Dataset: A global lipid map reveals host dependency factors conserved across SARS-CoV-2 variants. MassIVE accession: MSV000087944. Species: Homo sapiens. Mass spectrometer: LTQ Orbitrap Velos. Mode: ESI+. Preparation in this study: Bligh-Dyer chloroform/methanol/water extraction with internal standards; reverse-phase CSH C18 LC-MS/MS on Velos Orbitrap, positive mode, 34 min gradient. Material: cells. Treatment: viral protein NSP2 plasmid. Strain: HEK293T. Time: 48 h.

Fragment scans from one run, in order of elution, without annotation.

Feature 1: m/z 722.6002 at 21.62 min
184.031[100],185.044[30],
186.053[13],483.346[2],
705.592[1]

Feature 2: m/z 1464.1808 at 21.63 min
718.710[1],720.575[100],
734.603[10],742.708[1],
744.533[68],758.607[11],
805.723[1],868.624[1],
903.622[4],927.026[1],
927.779[7],1405.143[4]

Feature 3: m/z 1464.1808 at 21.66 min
720.522[100],721.559[34],
722.553[20],734.552[16],
735.558[3],736.577[2],
743.846[1],744.564[15],
745.575[28],746.542[88],
747.351[1],758.577[2],
759.624[5],760.572[13],
870.534[1],902.999[2],
903.619[8],904.621[2],
927.619[2],928.704[4],
929.610[5],1406.478[2],
1407.168[7]

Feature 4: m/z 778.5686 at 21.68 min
183.792[2],185.124[2],
292.341[1],295.307[2],
385.284[24],386.280[38],
387.346[24],389.336[15],
390.293[30],392.290[69],
393.302[100],394.306[47],
637.594[8],734.487[2],
735.608[8],759.584[5],
760.588[33]

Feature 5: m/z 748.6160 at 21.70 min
164.039[1],184.059[100],
185.065[26],186.035[12],
386.252[6],465.312[1],
483.264[3],508.427[1],
607.601[10],625.663[4],
705.511[77]

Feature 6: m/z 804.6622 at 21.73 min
184.086[13],185.138[5],
186.113[5],221.087[2],
385.155[8],386.297[17],
387.391[10],390.368[2],
395.361[2],418.292[36],
419.322[60],420.422[28],
464.436[3],465.505[2],
475.423[1],490.494[2],
520.399[2],560.552[1],
604.494[1],605.571[17],
619.529[30],663.520[100],
664.549[11],676.636[2],
680.702[2],681.591[3],
742.631[2],744.612[9],
745.528[66],746.599[16],
760.308[3],761.529[90],
762.595[8],768.764[2],
786.539[15],787.330[2]

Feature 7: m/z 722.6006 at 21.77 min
104.107[1],125.001[1],
184.074[100],184.095[2],
184.105[1],185.078[26],
186.079[11]

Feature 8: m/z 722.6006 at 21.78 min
166.033[1],184.012[100],
185.019[32],186.010[13],
705.366[9]

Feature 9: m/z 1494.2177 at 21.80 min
746.636[65],747.653[100],
748.609[59],760.603[11],
761.655[19],762.655[9],
832.733[2],871.697[1],
929.837[5],930.739[8],
931.731[6],1434.262[2],
1435.298[6]

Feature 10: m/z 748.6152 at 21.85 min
184.083[100],185.072[29],
186.077[11],705.524[1]

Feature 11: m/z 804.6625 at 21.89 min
292.267[4],309.194[1],
390.253[100],415.291[57],
523.306[3],538.339[1],
605.625[2],619.541[3],
663.562[9],746.613[3],
761.440[2],786.578[12]

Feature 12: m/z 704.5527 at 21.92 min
95.086[3],97.101[2],
121.102[4],124.938[1],
125.096[2],135.118[3],
136.121[2],180.043[2],
184.074[13],250.879[1],
265.253[2],266.259[2],
266.285[11],267.289[10],
268.293[4],284.297[3],
285.302[3],309.303[3],
313.276[7],314.278[9],
315.282[6],339.291[53],
340.262[3],340.295[100],
341.297[58],364.265[8],
365.267[10],366.269[6],
390.282[1],402.119[2],
456.309[1],488.811[2],
506.315[2],585.144[2],
591.366[2],686.546[4]

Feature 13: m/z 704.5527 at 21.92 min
184.107[1],313.339[1],
314.350[2],339.343[20],
340.342[33],341.343[23],
364.299[66],365.324[100],
366.314[58],390.316[6],
391.377[11],392.333[7],
563.709[3],686.557[41]

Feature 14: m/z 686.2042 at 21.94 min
91.058[21],149.046[41],
167.056[23],221.086[35],
222.086[11],223.083[13],
225.044[40],226.045[13],
227.041[13],239.096[37],
240.096[11],241.094[14],
266.286[44],267.289[44],
281.053[10],285.011[22],
286.012[9],287.009[13],
299.063[24],300.063[9],
301.061[15],341.019[26],
342.020[16],343.018[29],
355.072[49],356.073[29],
357.070[63],359.030[95],
360.031[50],361.028[100],
402.984[9],420.996[9],
429.091[21],430.092[14],
431.089[50],477.003[9]

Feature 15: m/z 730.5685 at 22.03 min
293.344[1],339.316[18],
340.316[26],341.291[16],
390.302[61],391.298[100],
392.278[61],392.885[2],
419.499[1],711.770[2],
712.600[28]

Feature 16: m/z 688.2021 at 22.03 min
151.086[1],209.159[2],
221.174[5],223.061[3],
225.186[3],251.990[2],
268.260[2],269.233[1],
282.090[2],283.118[4],
297.328[1],341.201[6],
342.247[4],343.184[24],
344.145[10],345.145[11],
355.189[6],356.339[5],
357.227[24],358.108[10],
359.131[7],360.253[1],
361.102[2],404.300[2],
405.181[1],429.101[14],
430.153[26],431.143[100],
432.143[55],433.119[97],
447.148[3],448.110[1],
449.163[3],491.229[2],
492.251[2],654.094[2]

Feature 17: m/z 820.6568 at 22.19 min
184.042[15],478.348[1],
479.497[1],481.543[2],
504.470[2],505.504[1],
524.482[2],532.888[2],
634.750[3],635.716[8],
678.421[2],679.677[13],
760.457[6],761.563[42],
762.625[100],763.249[1],
768.816[1],777.609[2],
802.641[6],820.647[3]

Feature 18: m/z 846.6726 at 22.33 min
661.631[100],705.577[73],
786.574[2],788.564[68]

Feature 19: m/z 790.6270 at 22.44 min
184.044[100],185.066[26],
186.085[7],385.353[1],
406.428[2],506.461[2],
746.510[2],747.591[3]

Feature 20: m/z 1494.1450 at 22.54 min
605.630[52],606.690[100],
607.686[30],734.784[14],
746.368[36],747.475[64],
748.584[26],749.713[2],
760.505[3],791.629[9],
1181.845[5],1465.256[8]

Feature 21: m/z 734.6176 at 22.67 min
184.047[13],493.404[2],
494.324[4],537.573[1],
555.663[2],593.572[100],
614.647[4],636.574[15]

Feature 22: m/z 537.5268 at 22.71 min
99.107[8],113.133[8],
123.109[8],137.086[6],
141.143[14],151.197[2],
153.857[1],155.163[17],
179.053[2],181.198[1],
211.213[2],224.039[1],
225.193[24],237.230[1],
239.283[11],263.292[22],
279.890[3],281.277[100],
282.263[7],297.285[33],
299.301[14],428.824[1],
437.392[1],477.507[1],
504.278[3],518.899[2],
519.875[20]

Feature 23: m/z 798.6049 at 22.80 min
184.088[3],615.643[6],
657.622[93],658.227[100],
738.785[8],739.623[39],
755.652[2]

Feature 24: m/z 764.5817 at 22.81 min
95.086[3],97.102[1],
109.102[2],120.967[10],
121.102[2],123.118[1],
135.118[1],145.999[3],
164.009[17],184.074[7],
185.078[1],250.254[10],
262.254[100],262.307[1],
264.270[5],279.270[5],
280.265[12],340.359[2],
481.272[4],572.579[2],
584.580[3],586.594[4],
601.559[5],602.589[3],
623.540[6],639.591[3],
640.594[2],641.552[1],
721.518[17]

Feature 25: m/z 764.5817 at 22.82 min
163.989[2],184.074[4],
262.295[59],264.295[3],
280.294[1],340.417[3],
386.267[5],400.384[1],
442.411[2],481.431[1],
499.437[2],572.626[4],
584.603[89],586.682[13],
601.813[5],602.648[28],
623.584[7],639.657[14],
640.642[5],641.667[5],
720.695[5],721.575[100],
746.623[2]

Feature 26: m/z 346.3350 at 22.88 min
83.095[5],84.078[2],
85.077[3],93.089[6],
95.088[11],96.067[3],
97.089[10],98.116[4],
99.075[5],100.130[4],
107.132[5],110.086[4],
111.095[7],114.124[3],
115.123[4],121.056[22],
122.161[4],123.107[5],
135.085[23],136.141[4],
137.178[3],139.118[3],
149.073[13],150.105[3],
153.126[4],154.196[2],
157.156[2],164.212[4],
167.134[2],184.133[3],
198.240[3],254.306[54],
270.270[2],271.336[15],
272.330[100],328.397[4]

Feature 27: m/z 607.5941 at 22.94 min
264.325[1],265.282[2],
266.234[2],269.332[1],
299.234[22],300.316[34],
301.321[17],310.340[1],
343.389[6],347.372[29],
348.409[20],495.305[20],
537.455[1],550.487[14],
551.345[100],551.982[3],
552.679[1],570.782[2],
571.626[9],572.567[70],
573.262[3],577.703[1],
589.415[21],590.563[68],
607.601[4]

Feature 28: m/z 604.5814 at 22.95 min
163.069[1],211.092[1],
236.290[2],247.256[3],
252.264[3],264.219[100],
265.239[1],266.218[1],
282.270[9],299.188[25],
300.219[2],313.274[1],
326.319[1],335.290[2],
344.198[1],345.315[28],
347.279[2],349.243[1],
362.329[2],568.480[2],
569.503[33],570.138[1],
574.568[16],586.528[90],
587.502[26]

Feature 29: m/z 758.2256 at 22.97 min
91.058[9],147.066[1],
149.046[46],167.057[24],
184.075[4],207.034[1],
221.086[29],223.065[4],
225.044[29],239.097[27],
281.053[35],283.032[1],
285.012[13],295.105[3],
299.064[100],326.967[2],
341.020[22],342.999[2],
344.979[17],355.072[39],
359.031[74],373.083[1],
400.987[3],415.039[47],
418.998[3],429.091[16],
460.954[2],475.006[6],
503.110[4]

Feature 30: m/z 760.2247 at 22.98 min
91.058[16],149.046[72],
150.045[11],151.042[11],
167.056[35],184.074[57],
221.086[34],222.086[9],
225.044[35],226.045[9],
227.041[10],239.097[37],
240.097[11],241.094[10],
281.053[37],282.054[13],
283.050[20],285.011[15],
299.064[100],300.064[43],
301.061[54],341.019[15],
342.019[10],343.018[18],
344.978[13],346.976[10],
355.071[31],356.073[16],
357.070[34],359.030[58],
360.031[32],361.028[52],
415.039[29],416.039[21],
417.037[39],431.089[17]

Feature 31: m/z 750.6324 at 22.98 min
104.108[1],125.000[1],
184.045[1],184.054[2],
184.074[100],185.078[25],
186.079[10]

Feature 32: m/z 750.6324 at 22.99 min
183.999[100],185.000[27],
186.007[11],511.439[1],
707.516[1]

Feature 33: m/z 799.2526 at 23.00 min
183.987[100],185.042[4],
504.259[2],532.531[2],
593.544[1],615.633[2],
621.690[7],657.548[49],
658.558[25],738.558[11],
739.516[85],740.542[13],
755.510[2],756.529[2],
781.642[2]

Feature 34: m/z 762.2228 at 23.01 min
91.058[12],149.046[41],
151.042[13],167.056[20],
169.053[8],184.075[100],
185.078[14],221.086[13],
222.086[8],223.083[11],
225.044[18],227.041[11],
239.097[17],241.094[10],
281.052[12],282.054[10],
283.049[19],299.064[37],
300.064[28],301.061[44],
302.061[13],303.058[8],
343.017[11],346.976[9],
355.071[9],356.071[8],
357.071[22],358.069[9],
359.031[16],360.031[17],
361.028[37],362.029[15],
363.026[12],417.037[25],
418.036[12],419.036[16]

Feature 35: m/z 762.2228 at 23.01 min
184.048[45],185.120[7],
221.082[6],223.071[5],
281.034[52],282.020[49],
283.052[100],284.058[27],
285.069[19],299.283[5],
301.035[5],341.125[11],
342.087[9],343.046[17],
344.055[5],356.201[5],
357.081[14],358.159[9],
359.146[8],417.036[10],
418.033[9],429.187[10],
430.068[18],431.080[63],
432.098[21],433.095[28],
503.175[11],504.223[23],
505.129[62],506.164[39],
507.111[73],620.625[16],
621.641[12],637.553[9],
638.784[10],745.138[7]

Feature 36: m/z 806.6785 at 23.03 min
294.251[5],386.263[1],
392.251[100],415.255[56],
415.890[2],420.308[3],
421.334[3],422.279[2],
497.308[2],523.334[1],
538.303[1],665.534[8],
788.517[16]

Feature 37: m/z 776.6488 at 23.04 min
120.967[2],164.009[6],
184.051[1],184.074[100],
184.105[1],185.078[22],
186.079[8],307.302[1],
414.277[1],465.240[2],
613.559[1],635.541[4],
733.518[13]

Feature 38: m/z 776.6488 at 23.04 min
184.017[92],185.026[21],
186.050[5],414.289[8],
465.189[2],483.135[5],
635.534[14],653.540[6],
733.500[100]

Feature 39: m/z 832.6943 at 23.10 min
183.986[3],355.098[2],
390.286[3],415.234[33],
418.286[66],447.332[6],
448.298[3],464.459[3],
492.402[10],493.330[4],
494.321[4],495.353[4],
522.461[2],523.452[10],
551.492[3],565.473[2],
633.720[3],647.602[28],
670.667[2],691.611[55],
730.381[8],731.537[17],
745.570[3],749.788[2],
750.635[7],772.660[12],
773.633[19],774.582[61],
775.651[5],788.656[7],
789.601[9],796.409[2],
797.708[3],814.679[13],
815.787[4],832.686[100]

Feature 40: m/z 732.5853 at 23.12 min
184.049[5],340.366[2],
341.325[2],364.326[74],
365.307[100],366.297[54],
367.352[23],368.364[41],
369.392[28],392.330[7],
393.334[12],394.283[6],
591.620[3],714.568[44],
715.214[2]
